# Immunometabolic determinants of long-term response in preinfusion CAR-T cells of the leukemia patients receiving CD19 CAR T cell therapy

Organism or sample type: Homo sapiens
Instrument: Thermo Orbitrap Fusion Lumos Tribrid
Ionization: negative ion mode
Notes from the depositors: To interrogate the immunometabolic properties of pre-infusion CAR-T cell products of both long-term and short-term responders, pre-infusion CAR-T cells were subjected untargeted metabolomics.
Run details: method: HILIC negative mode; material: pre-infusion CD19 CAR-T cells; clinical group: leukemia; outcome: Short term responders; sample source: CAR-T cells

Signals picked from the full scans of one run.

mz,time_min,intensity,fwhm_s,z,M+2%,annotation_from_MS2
248.9732,0.04,1.6e7,2,1,-,
216.8537,0.04,3.0e6,2,-,-,
201.9585,0.04,6.1e5,8,-,-,
116.9286,0.05,3.1e7,5,1,-,
158.9391,0.05,1.1e7,29,1,13,
117.9287,0.05,3.6e6,4,-,-,
161.9136,0.05,1.6e6,4,-,-,
114.9342,0.05,1.5e6,4,-,-,
134.8947,0.05,1.0e6,18,-,-,
87.0088,0.05,4.9e5,2,-,-,
112.9992,0.05,4.5e5,2,-,-,
72.9931,0.05,3.9e5,2,-,-,
94.9807,0.05,3.4e5,12,-,-,
191.0198,0.05,3.0e5,19,-,-,
159.9392,0.06,1.5e6,17,1,-,
119.0169,0.07,6.4e5,3,-,-,
75.0087,0.07,4.3e5,2,-,-,
116.9334,0.07,3.0e5,7,-,-,
72.9931,0.08,4.6e5,4,-,-,
115.0037,0.08,3.0e5,35,-,-,
232.9246,0.09,7.4e5,44,-,-,
112.9992,0.09,5.1e5,4,-,-,
256.9610,0.09,4.2e5,36,-,-,
114.0197,0.09,3.3e5,25,-,-,
194.9061,0.10,8.3e5,9,-,-,
75.0087,0.11,5.3e5,2,-,-,
114.9362,0.12,4.0e5,8,-,-,
100.0041,0.13,5.9e5,29,1,-,
88.0040,0.13,2.9e5,46,-,-,
101.0244,0.15,6.5e5,35,1,-,C4H5O3-
115.0401,0.15,6.4e5,34,-,-,
87.0088,0.15,5.4e5,7,-,-,
134.0473,0.15,7.9e5,35,1,-,Adenine; C5H5N5 [M-H]-
121.0295,0.15,5.8e5,14,-,-,
112.9992,0.15,5.1e5,3,-,-,
155.0018,0.16,1.0e6,9,-,-,
75.0087,0.16,6.1e5,7,-,-,
202.0899,0.17,4.5e5,9,-,-,
85.0043,0.21,3.0e6,16,-,-,C2HN2O2-
112.9992,0.21,4.7e5,4,-,-,
87.0088,0.22,5.0e5,4,1,-,
129.0558,0.25,3.8e5,57,-,-,C6H9O3-
89.0244,0.26,4.1e5,45,-,-,C3H5O3-
213.0555,0.27,3.5e5,3,1,-,
119.0170,0.29,6.0e5,5,-,-,
121.0295,0.31,3.4e5,3,-,-,
119.0170,0.37,6.5e5,14,-,-,
135.9451,0.38,3.9e6,21,-,-,
119.0350,0.38,3.8e5,34,-,-,C4H7O4-
146.9660,0.38,5.0e5,45,-,-,
202.0643,0.38,4.6e5,6,-,-,
93.0094,0.39,4.2e5,32,-,-,
112.9991,0.39,4.0e5,10,-,-,
232.9753,0.39,3.6e5,31,1,-,
114.9363,0.42,5.1e5,23,-,-,
121.0295,0.44,3.7e5,12,-,-,
85.0043,0.50,2.3e6,30,-,-,C2HN2O2-
283.8416,0.52,7.5e5,6,1,17,
202.0899,0.54,4.4e5,10,-,-,
75.0087,0.57,5.0e5,11,-,-,
119.0169,0.60,5.3e5,2,-,-,
135.9451,0.62,4.4e6,32,-,-,
137.9405,0.62,1.7e6,56,1,13,
298.9427,0.62,3.9e7,3,1,4,
155.0018,0.62,1.1e6,44,-,-,
115.0401,0.62,4.3e5,7,-,-,
280.9523,0.62,3.5e5,5,-,-,
134.0473,0.63,6.0e5,4,-,-,C5H5N5 [M-H]-
202.0578,0.63,4.5e5,2,-,-,
119.0350,0.63,4.1e5,15,-,-,
87.0087,0.63,3.7e5,3,-,-,
98.9491,0.64,2.0e6,3,-,-,
100.9461,0.64,6.3e5,3,-,-,
87.0088,0.66,3.5e5,2,-,-,
239.0673,0.68,6.6e5,3,1,-,C10H11N2O5-
119.0170,0.68,5.4e5,5,-,-,
134.0472,0.71,5.4e5,5,-,-,C5H5N5 [M-H]-
119.0170,0.72,5.5e5,6,-,-,
93.0094,0.72,4.9e5,10,1,-,
112.9991,0.72,3.7e5,9,-,-,
134.8947,0.74,5.3e5,11,-,-,
115.0401,0.74,3.8e5,3,-,-,
75.0087,0.75,4.3e5,4,-,-,
421.2267,0.76,3.3e5,3,1,-,C20H37O7S-
100.9461,0.77,5.4e5,4,-,-,
112.9991,0.78,3.1e5,5,-,-,
279.1633,0.79,1.3e6,4,1,4,
473.2824,0.79,6.6e5,3,1,7,
323.1896,0.79,4.8e5,3,1,-,
265.1476,0.80,8.2e6,3,1,4,
309.1739,0.80,3.9e5,3,1,-,
89.0244,0.81,3.2e5,3,-,-,
695.3127,0.83,1.2e6,3,1,9,
93.0094,0.83,3.5e5,3,-,-,
134.0472,0.84,5.2e5,6,-,-,C5H5N5 [M-H]-
250.1447,0.85,3.7e5,6,1,-,
119.0170,0.87,5.1e5,5,-,-,
290.9686,0.87,3.8e5,53,1,-,
233.1545,0.87,3.8e5,3,-,-,
182.9886,0.87,3.6e5,59,-,-,C3HF6O2-
165.0408,0.87,3.0e5,4,-,-,
75.0087,0.88,5.2e5,15,-,-,
313.0784,0.88,3.9e5,3,1,16,
93.0094,0.88,3.9e5,14,-,-,
87.0088,0.88,3.5e5,13,-,-,
146.9660,0.88,3.1e5,3,-,-,
416.0220,0.89,8.3e5,3,1,-,
119.0350,0.89,4.7e5,2,1,-,
115.0400,0.89,3.8e5,6,-,-,
146.9084,0.90,3.9e5,20,-,-,
194.9062,0.90,3.3e5,3,-,-,
311.2016,0.90,2.9e5,5,1,-,
239.0595,0.91,2.2e6,2,-,-,
223.0282,0.91,1.8e6,2,-,-,
240.0592,0.91,2.9e5,2,-,-,
172.9579,0.92,8.1e5,5,-,-,
116.9343,0.92,4.0e5,8,-,-,
417.3221,0.93,8.6e6,4,1,4,
393.2778,0.93,1.0e6,6,1,33,
114.9363,0.93,9.3e5,20,-,-,
260.1285,0.93,6.7e5,5,2,-,
72.9931,0.93,3.3e5,5,-,-,
363.3269,0.93,2.9e5,4,-,-,
325.1841,0.94,3.2e7,4,1,4,
339.1997,0.94,9.6e6,4,1,4,
331.2641,0.94,5.1e6,4,1,2,
365.3423,0.94,1.8e6,4,1,-,
309.2800,0.94,1.7e6,4,1,-,
333.2799,0.94,1.4e6,3,1,-,
202.0931,0.94,1.1e6,6,-,-,
337.3113,0.94,7.9e5,3,1,-,
393.3738,0.94,4.0e5,4,1,-,
335.2957,0.94,3.6e5,3,-,-,
359.2957,0.94,3.5e5,3,1,-,
361.3113,0.94,3.4e5,3,1,-,
201.3516,0.94,3.3e5,4,-,-,
201.6867,0.94,3.3e5,6,-,-,
357.2799,0.94,3.2e5,3,-,-,
202.8099,0.94,2.9e5,4,-,-,
311.1685,0.95,5.6e7,3,1,4,C17H27O3S-
283.2641,0.95,1.2e7,4,1,2,
389.2908,0.95,8.5e6,4,1,4,
281.2485,0.95,7.6e6,4,1,-,
329.2486,0.95,3.4e6,4,1,-,C22H34O2 [M-H]-
305.2486,0.95,3.3e6,3,1,-,
307.2643,0.95,2.0e6,4,1,-,C20H35O2-
202.0611,0.95,9.4e5,8,-,-,
365.2463,0.95,8.1e5,5,1,32,
183.0118,0.95,5.0e5,4,-,-,
201.6822,0.95,4.1e5,6,-,-,
202.0516,0.95,3.1e5,7,-,-,
297.1528,0.96,3.3e7,3,1,4,C16H25O3S-
303.2329,0.96,5.8e6,4,1,-,FA 20:4; C20H32O2 [M-H]-
202.0643,0.96,2.5e6,4,-,-,
327.2329,0.96,2.1e6,3,1,-,
202.0901,0.96,1.9e6,5,-,-,
279.2329,0.96,1.3e6,4,1,-,
202.0581,0.96,8.8e5,5,-,-,
323.1686,0.96,6.6e5,2,1,-,
201.9985,0.96,4.7e5,4,-,-,
202.0994,0.96,3.8e5,5,-,-,
165.0193,0.96,3.4e5,12,-,-,
431.3014,0.96,3.2e5,3,1,-,
112.9857,0.97,1.2e7,59,1,1,
255.2329,0.97,4.7e6,4,1,-,
135.9452,0.97,3.3e6,5,-,-,
202.0962,0.97,8.0e5,4,-,-,
309.1531,0.97,5.5e5,3,1,70,
301.2173,0.97,5.2e5,4,1,-,
116.9345,0.97,3.9e5,5,-,-,
202.0549,0.97,3.8e5,9,-,-,
202.4747,0.97,3.4e5,5,-,-,
72.9931,0.97,3.2e5,27,-,-,
195.0450,0.97,3.2e5,12,-,-,
295.1373,0.97,2.9e5,3,-,-,
137.9406,0.98,1.2e6,3,1,-,
253.2172,0.98,9.0e5,3,1,-,
473.2179,0.98,7.6e5,5,1,-,
119.0350,0.98,5.4e5,5,-,-,
277.1841,0.98,4.3e5,3,-,-,
291.1999,0.98,3.4e5,3,-,-,
288.0764,0.98,3.2e5,3,-,-,
165.0409,0.99,4.4e5,3,-,-,
116.9286,0.99,1.0e7,8,-,-,
117.9287,0.99,1.2e6,5,-,-,
297.2434,0.99,7.1e5,3,1,-,
213.9636,0.99,6.1e5,4,-,-,C7H4NO3S2-
114.9341,0.99,5.1e5,8,-,-,
138.0197,0.99,4.8e5,3,-,-,
433.3170,0.99,3.0e5,3,1,-,
291.0791,0.99,3.0e5,2,-,-,
269.2122,1.00,5.1e5,3,-,-,
144.9599,1.00,3.8e5,3,-,-,
293.1758,1.01,3.3e6,3,1,-,
100.9336,1.01,1.5e6,2,-,-,
223.0282,1.01,1.2e6,2,-,-,C7H11O6S-
121.0295,1.01,8.9e5,2,1,-,
277.1444,1.01,7.8e5,3,1,-,
115.9207,1.01,6.2e5,2,-,-,
299.2591,1.01,5.3e5,3,1,-,
